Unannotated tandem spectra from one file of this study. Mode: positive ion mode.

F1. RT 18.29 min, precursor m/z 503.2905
105.0692 97
115.0541 41
133.0644 223
161.0587 999
193.0844 315
311.2097 135
503.2908 60

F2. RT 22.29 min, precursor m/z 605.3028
108.0426 430
122.0938 362
130.0624 880
134.0567 183
144.0779 441
156.0778 577
168.0801 245
170.0929 182
180.0988 860
194.0916 286
204.0791 171
217.0906 187
218.0952 203
220.1081 505
222.1231 301
223.1209 167
231.1023 355
232.1071 204
246.1248 999
249.0996 242
249.1346 155
274.1216 395

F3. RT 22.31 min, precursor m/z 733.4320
124.1106 49
365.2216 999
683.3948 64
684.3986 71
715.4216 271
716.4263 725
731.4148 247

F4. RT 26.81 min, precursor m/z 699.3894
261.1372 67
287.1531 52
347.1735 88
375.2050 956
585.3172 80
667.3615 999
699.3873 911
